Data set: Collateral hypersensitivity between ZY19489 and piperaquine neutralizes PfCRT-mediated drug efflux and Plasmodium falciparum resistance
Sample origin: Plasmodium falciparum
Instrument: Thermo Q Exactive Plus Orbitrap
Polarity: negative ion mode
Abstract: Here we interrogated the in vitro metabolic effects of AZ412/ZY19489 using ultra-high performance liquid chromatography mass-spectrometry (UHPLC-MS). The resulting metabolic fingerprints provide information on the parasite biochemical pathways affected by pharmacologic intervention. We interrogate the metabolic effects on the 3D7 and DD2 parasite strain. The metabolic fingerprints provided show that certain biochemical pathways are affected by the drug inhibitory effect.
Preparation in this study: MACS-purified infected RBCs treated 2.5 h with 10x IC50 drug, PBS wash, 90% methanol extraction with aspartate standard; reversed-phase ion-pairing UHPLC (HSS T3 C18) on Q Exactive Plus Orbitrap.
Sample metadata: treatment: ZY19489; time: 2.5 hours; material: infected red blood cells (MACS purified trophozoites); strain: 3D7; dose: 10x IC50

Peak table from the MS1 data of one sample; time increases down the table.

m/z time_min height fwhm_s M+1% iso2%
326.165 19.91 6.2e5 5 12 -
312.180 19.91 5.8e5 6 16 -
332.188 19.91 4.3e5 7 21 -
291.198 19.91 4.2e5 5 - -
483.343 19.91 3.9e5 4 25 -
334.209 19.91 3.2e5 5 - -
350.218 19.91 2.9e5 5 - -
525.392 19.91 2.3e5 5 28 -
459.345 19.91 1.6e5 5 - -
501.392 19.91 1.5e5 4 - -
497.398 19.91 1.3e5 11 - -
510.429 19.91 1.2e5 3 - -
566.455 19.91 1.2e5 6 - -
529.387 19.91 1.1e5 4 - -
583.435 19.91 1.1e5 7 - -
562.452 19.91 1.1e5 4 - -
600.461 19.91 9.7e4 4 - -
480.382 19.91 8.9e4 3 - -
528.403 19.91 8.9e4 3 - -
496.414 19.91 8.7e4 6 - -
542.419 19.91 8.0e4 3 - -
580.435 19.91 7.5e4 2 - -
553.424 19.91 7.5e4 5 - -
581.419 19.91 7.2e4 6 - -
376.214 19.91 7.2e4 25 - -
554.419 19.91 7.1e4 4 - -
650.550 19.91 6.8e4 2 - -
457.330 19.91 6.8e4 6 - -
570.450 19.91 6.6e4 3 - -
540.439 19.91 6.2e4 3 - -
406.205 19.91 6.1e4 3 - -
513.392 19.92 5.0e5 5 30 -
624.534 19.92 4.0e5 3 40 -
389.304 19.92 1.9e5 5 - -
584.466 19.92 1.7e5 4 - -
349.221 19.92 1.7e5 5 - -
568.434 19.92 1.6e5 5 - -
429.327 19.92 1.5e5 6 - -
586.482 19.92 1.5e5 5 - -
324.256 19.92 1.4e5 11 - -
539.408 19.92 1.2e5 5 - -
598.446 19.92 9.7e4 4 - -
499.377 19.92 8.2e4 5 - -
421.249 19.92 8.1e4 10 - -
288.136 19.92 7.5e4 3 - -
626.551 19.92 7.1e4 3 - -
487.413 19.93 5.6e5 4 31 -
483.382 19.93 4.9e5 5 25 -
455.387 19.93 3.6e5 18 28 -
567.440 19.93 2.8e5 6 27 -
515.408 19.93 2.7e5 5 26 -
263.166 19.93 2.4e5 5 - -
582.450 19.93 1.4e5 9 - -
712.495 19.93 1.2e5 6 54 -
390.230 19.93 9.4e4 27 - -
455.278 19.93 8.6e4 12 - -
443.350 19.93 7.8e4 14 - -
309.256 19.93 6.8e4 3 - -
389.223 19.93 6.4e4 7 - -
256.229 19.94 4.4e5 6 17 -
612.333 19.94 2.9e5 5 35 -
292.206 19.94 2.7e5 5 - -
369.313 19.94 2.2e5 7 - -
561.144 19.94 1.8e5 5 - -
753.449 19.94 1.0e5 4 - -
283.192 19.94 8.4e4 16 - -
413.340 19.94 7.9e4 13 - -
285.227 19.94 6.5e4 5 - -
663.369 19.95 3.3e5 3 39 -
431.342 19.95 2.3e5 13 27 -
531.403 19.95 2.0e5 5 - -
345.241 19.95 2.0e5 22 - -
355.169 19.95 1.5e5 5 - -
385.180 19.95 1.4e5 5 - -
473.232 19.95 1.4e5 5 - -
381.249 19.95 1.4e5 5 - -
831.388 19.95 1.3e5 3 - -
448.175 19.95 1.1e5 3 - -
569.130 19.95 1.1e5 5 - -
294.203 19.95 8.7e4 3 - -
474.372 19.95 8.3e4 5 - -
594.965 19.95 8.2e4 3 - -
499.190 19.95 7.5e4 3 - -
570.487 19.95 7.3e4 3 - -
527.464 19.95 7.3e4 14 - -
344.201 19.95 6.1e4 3 - -
368.245 19.96 6.1e5 19 - -
279.209 19.96 4.7e5 7 17 -
308.224 19.96 2.7e5 13 24 -
503.408 19.96 1.7e5 8 - -
535.375 19.96 1.0e5 4 - -
433.272 19.96 1.0e5 56 - -
539.444 19.96 9.0e4 2 - -
527.204 19.96 8.1e4 4 - -
335.243 19.96 6.4e4 5 - -
617.455 19.97 4.9e5 4 35 -
404.222 19.97 1.3e5 6 - -
405.290 19.97 8.9e4 6 - -
535.413 19.97 7.9e4 3 - -
650.477 19.97 7.8e4 5 - -
436.272 19.97 7.5e4 56 - -
386.241 19.97 7.1e4 3 - -
347.256 19.97 6.8e4 3 - -
387.237 19.97 6.0e5 5 18 25
526.460 19.97 2.2e5 15 - -
470.398 19.97 1.4e5 6 - -
320.182 19.97 1.4e5 6 - -
634.482 19.97 1.3e5 4 - -
555.440 19.97 1.1e5 4 - -
509.361 19.97 1.1e5 7 - -
561.392 19.97 7.9e4 5 - -
636.498 19.97 7.6e4 3 - -
339.303 19.97 7.5e4 16 - -
484.413 19.97 6.6e4 8 - -
359.264 19.97 6.1e4 2 - -
308.201 19.98 4.4e5 5 17 29
364.212 19.98 2.5e5 5 - -
400.327 19.98 1.4e5 41 - -
336.197 19.98 1.4e5 6 - -
619.472 19.98 1.4e5 4 - -
378.197 19.98 1.3e5 5 - -
414.230 19.98 1.1e5 3 - -
525.429 19.98 8.6e4 20 - -
416.225 19.98 8.6e4 3 - -
407.251 19.98 7.6e4 7 - -
401.267 19.98 6.1e4 5 - -
346.225 19.98 6.1e4 6 - -
415.356 19.98 5.9e4 16 - -
321.219 19.99 5.6e5 6 18 -
437.304 19.99 3.5e5 32 27 -
383.329 19.99 2.5e5 6 24 -
392.246 19.99 2.5e5 9 22 -
357.196 19.99 1.8e5 5 - -
330.209 19.99 1.8e5 6 - -
271.192 19.99 8.4e4 3 - -
473.397 19.99 8.0e4 11 - -
437.267 19.99 6.8e4 37 - -
365.319 19.99 5.9e4 2 - -
372.232 20.00 3.8e5 7 - -
647.346 20.00 3.0e5 5 41 -
379.262 20.00 2.3e5 32 21 -
696.414 20.00 1.5e5 5 - -
374.230 20.00 1.2e5 8 - -
374.235 20.00 7.2e4 6 - -
415.239 20.00 6.6e4 6 - -
353.319 20.00 6.3e4 5 - -
320.224 20.01 4.9e5 9 23 -
403.275 20.01 4.7e5 6 21 36
252.198 20.01 3.1e5 7 - -
318.208 20.01 1.8e5 8 - -
427.355 20.01 1.2e5 37 - -
257.196 20.01 7.2e4 5 - -
304.193 20.01 5.9e4 7 - -
331.240 20.02 1.0e5 10 - -
331.217 20.02 1.0e5 9 - -
420.296 20.02 7.4e4 18 - -
375.243 20.03 2.0e5 16 - -
378.230 20.03 2.0e5 12 22 -
439.283 20.03 1.6e5 18 - -
432.386 20.03 1.1e5 22 - -
451.172 20.03 8.5e4 5 - -
450.179 20.03 7.4e4 6 - -
348.267 20.03 6.6e4 10 - -
350.254 20.03 6.0e4 4 - -
355.262 20.04 6.4e5 9 22 -
359.212 20.04 3.4e5 6 17 32
919.233 20.04 2.9e5 5 47 -
306.209 20.04 2.7e5 6 - -
385.309 20.04 2.5e5 6 - -
295.240 20.04 1.9e5 10 - -
286.203 20.04 1.8e5 7 - -
307.204 20.04 1.5e5 6 - -
356.282 20.04 1.4e5 7 - -
403.262 20.04 1.2e5 14 - -
386.293 20.04 1.0e5 5 - -
334.204 20.04 9.9e4 65 - -
358.317 20.04 9.5e4 6 - -
464.323 20.04 7.7e4 7 - -
477.299 20.04 7.7e4 38 - -
377.240 20.04 6.9e4 7 - -
440.323 20.04 6.7e4 20 - -
410.276 20.04 6.6e4 19 - -
362.218 20.04 6.5e4 3 - -
431.314 20.04 6.4e4 10 - -
460.207 20.04 6.3e4 4 - -
406.238 20.04 6.3e4 7 - -
370.261 20.05 3.1e5 32 21 -
291.161 20.05 2.1e5 9 - -
443.270 20.05 6.0e4 5 - -
546.429 20.06 6.9e4 3 - -
297.219 20.07 5.6e5 7 18 -
283.240 20.07 3.0e5 6 - -
362.235 20.07 2.3e5 7 - -
320.308 20.07 1.5e5 5 - -
380.330 20.07 9.7e4 5 - -
392.259 20.07 6.8e4 8 - -
410.293 20.07 6.5e4 9 - -
319.217 20.08 3.0e5 6 - -
250.182 20.08 1.7e5 15 - -
390.262 20.08 1.5e5 10 - -
398.212 20.08 1.5e5 6 - -
391.262 20.08 1.2e5 44 - -
293.144 20.08 1.1e5 5 - -
321.214 20.08 1.1e5 5 - -
350.283 20.08 1.0e5 6 - -
407.329 20.08 9.9e4 18 - -
494.398 20.08 8.3e4 5 - -
309.256 20.08 7.9e4 8 - -
298.240 20.08 7.8e4 12 - -
397.231 20.08 7.3e4 3 - -
484.377 20.09 4.4e5 6 30 -
489.215 20.09 3.8e5 6 30 -
408.277 20.09 3.3e5 6 23 -
527.435 20.09 2.7e5 3 40 -
354.285 20.09 2.1e5 9 - -
460.333 20.09 1.7e5 6 - -
476.878 20.09 1.4e5 5 - -
253.193 20.09 1.3e5 8 - -
490.367 20.09 1.2e5 5 - -
422.257 20.09 1.0e5 14 - -
370.225 20.09 1.0e5 7 - -
290.177 20.09 8.2e4 12 - -
410.304 20.09 7.7e4 15 - -
470.361 20.09 6.8e4 9 - -
264.211 20.09 5.9e4 3 - -
432.869 20.10 5.4e5 5 - -
466.849 20.10 4.8e5 4 - -
464.852 20.10 4.8e5 5 - -
492.890 20.10 4.8e5 5 - -
425.340 20.10 4.6e5 7 27 -
318.906 20.10 3.1e5 5 - -
424.345 20.10 2.6e5 6 25 48
468.846 20.10 2.6e5 4 - -
462.855 20.10 2.3e5 5 - -
316.909 20.10 2.2e5 5 - -
474.881 20.10 1.5e5 5 - -
451.283 20.10 1.5e5 41 - -
494.887 20.10 1.3e5 5 - -
434.866 20.10 1.2e5 4 - -
320.903 20.10 1.2e5 4 - -
318.230 20.10 1.1e5 7 - -
472.884 20.10 8.9e4 3 - -
418.262 20.10 6.3e4 6 - -
441.298 20.11 3.3e5 8 25 -
333.196 20.11 2.0e5 5 - -
393.272 20.11 1.3e5 13 - -
392.278 20.11 1.0e5 12 - -
470.843 20.11 8.5e4 3 - -
441.371 20.12 2.0e5 6 30 -
334.180 20.12 1.9e5 6 - -
635.550 20.12 9.2e4 3 - -
307.042 20.12 8.2e4 36 - -
366.277 20.12 7.5e4 10 - -
447.337 20.12 7.1e4 5 - -
485.361 20.12 6.2e4 11 - -
302.235 20.13 6.1e5 5 18 -
250.146 20.13 2.6e5 9 - -
477.354 20.13 1.7e5 6 - -
455.423 20.13 1.2e5 12 - -
417.277 20.13 1.1e5 65 - -
920.425 20.13 1.1e5 5 - -
305.050 20.13 1.1e5 39 - -
355.270 20.13 9.8e4 5 - -
476.358 20.13 8.8e4 4 - -
364.262 20.13 7.8e4 9 - -
264.035 20.13 6.9e4 17 - -
254.250 20.13 6.6e4 3 - -
431.233 20.13 6.1e4 3 - -
404.282 20.14 5.0e5 6 28 -
301.206 20.14 3.5e5 5 - -
265.182 20.14 2.9e5 5 - -
515.333 20.14 2.1e5 5 - -
395.257 20.14 1.6e5 26 - -
514.337 20.14 1.2e5 3 - -
344.225 20.14 1.1e5 17 - -
448.308 20.14 9.1e4 5 - -
492.382 20.14 6.0e4 5 - -
430.366 20.15 4.4e5 6 24 -
413.267 20.15 1.7e5 20 - -
338.291 20.15 1.5e5 16 - -
303.203 20.15 1.1e5 4 - -
276.055 20.15 6.8e4 11 - -
361.228 20.15 6.8e4 5 - -
372.251 20.15 6.6e4 13 - -
370.345 20.15 6.4e4 3 - -
347.235 20.16 4.1e5 6 25 -
373.264 20.16 2.8e5 10 22 31
390.249 20.16 1.9e5 5 - -
616.546 20.16 1.3e5 7 - -
480.419 20.16 1.0e5 5 - -
375.251 20.16 1.0e5 6 - -
389.253 20.16 9.5e4 3 - -
498.291 20.16 8.4e4 3 - -
416.303 20.16 7.7e4 6 - -
349.287 20.16 6.6e4 12 - -
304.170 20.17 2.2e5 5 - -
314.271 20.17 1.8e5 13 - -
385.345 20.17 1.7e5 8 - -
654.545 20.17 1.3e5 3 - -
336.275 20.17 1.0e5 16 - -
255.197 20.17 9.9e4 17 - -
405.235 20.17 9.3e4 9 - -
346.242 20.17 9.2e4 5 - -
425.259 20.17 9.2e4 10 - -
644.962 20.17 8.7e4 3 - -
373.245 20.17 7.8e4 6 - -
383.170 20.17 7.4e4 3 - -
513.392 20.17 7.0e4 4 - -
495.382 20.17 7.0e4 13 - -
375.280 20.17 6.5e4 6 - -
279.209 20.18 5.0e5 9 17 -
567.440 20.18 1.2e5 5 - -
415.300 20.18 7.5e4 3 - -
317.141 20.18 7.2e4 2 - -
276.198 20.18 7.2e4 3 - -
306.167 20.18 6.9e4 3 - -
294.172 20.18 6.6e4 14 - -
401.267 20.18 6.2e4 7 - -
384.296 20.18 6.1e4 6 - -
351.207 20.19 1.5e5 5 - -
258.198 20.19 1.4e5 6 - -
321.204 20.19 1.1e5 7 - -
511.377 20.19 7.1e4 7 - -
331.233 20.19 7.0e4 6 - -
491.387 20.19 6.9e4 3 - -
445.285 20.19 6.9e4 5 - -
436.320 20.19 6.1e4 14 - -
419.234 20.19 6.0e4 10 - -
427.275 20.19 5.9e4 5 - -
335.272 20.20 4.6e5 17 - -
372.288 20.20 3.3e5 6 21 -
295.240 20.20 1.5e5 6 - -
376.251 20.20 1.2e5 13 - -
484.450 20.20 9.4e4 5 - -
257.177 20.20 8.1e4 5 - -
420.325 20.20 7.5e4 12 - -
369.314 20.20 6.1e4 5 - -
322.198 20.20 2.0e5 9 - -
351.303 20.20 1.6e5 5 - -
331.217 20.20 1.4e5 5 - -
426.299 20.20 1.0e5 17 - -
356.265 20.20 8.7e4 22 - -
447.288 20.20 8.3e4 67 - -
454.330 20.20 7.9e4 6 - -
304.193 20.20 7.5e4 11 - -
496.413 20.20 7.0e4 10 - -
406.280 20.20 6.5e4 3 - -
495.309 20.20 6.2e4 16 - -
493.403 20.20 5.9e4 5 - -
320.201 20.21 6.3e5 9 - -
334.217 20.21 1.7e5 6 - -
308.201 20.21 1.0e5 5 - -
481.366 20.21 8.0e4 24 - -
455.278 20.21 6.5e4 3 - -
264.198 20.22 5.1e5 9 17 -
288.219 20.22 3.9e5 6 - -
439.275 20.22 3.0e5 5 27 34
489.215 20.22 2.5e5 5 30 -
263.166 20.22 2.1e5 6 - -
489.276 20.22 1.2e5 5 - -
360.220 20.22 8.0e4 47 - -
301.251 20.22 7.0e4 3 - -
432.277 20.22 6.9e4 3 - -
432.302 20.22 6.7e4 10 - -
365.282 20.23 4.6e5 9 23 -
326.199 20.23 3.4e5 6 18 -
413.198 20.23 2.0e5 6 - -
571.167 20.23 1.0e5 4 - -
472.413 20.23 7.3e4 6 - -
491.314 20.23 7.0e4 38 - -
398.220 20.23 6.8e4 3 - -
363.243 20.23 6.5e4 5 - -
479.387 20.24 3.6e5 7 30 -
335.235 20.24 2.4e5 7 - -
368.201 20.24 1.5e5 5 - -
431.293 20.24 1.4e5 14 - -
337.228 20.24 1.1e5 4 - -
327.266 20.24 9.3e4 10 - -
433.347 20.25 2.8e5 12 23 -
451.319 20.25 2.6e5 34 29 -
334.288 20.25 2.0e5 6 - -
380.293 20.25 1.8e5 7 - -
373.236 20.25 1.7e5 8 - -
279.234 20.25 1.2e5 14 - -
265.193 20.25 1.1e5 4 - -
523.413 20.25 9.5e4 20 - -
556.471 20.25 8.5e4 6 - -
350.218 20.25 8.0e4 3 - -
261.198 20.25 7.3e4 7 - -
432.351 20.25 7.1e4 5 - -
349.222 20.25 6.6e4 3 - -
383.265 20.25 6.5e4 9 - -
403.308 20.25 6.0e4 11 - -
294.209 20.26 3.0e5 6 - -
338.271 20.26 3.0e5 8 26 -
329.282 20.26 2.0e5 14 - -
313.215 20.26 1.9e5 8 - -
367.214 20.26 9.6e4 4 - -
473.397 20.26 7.9e4 10 - -
399.305 20.26 7.1e4 7 - -
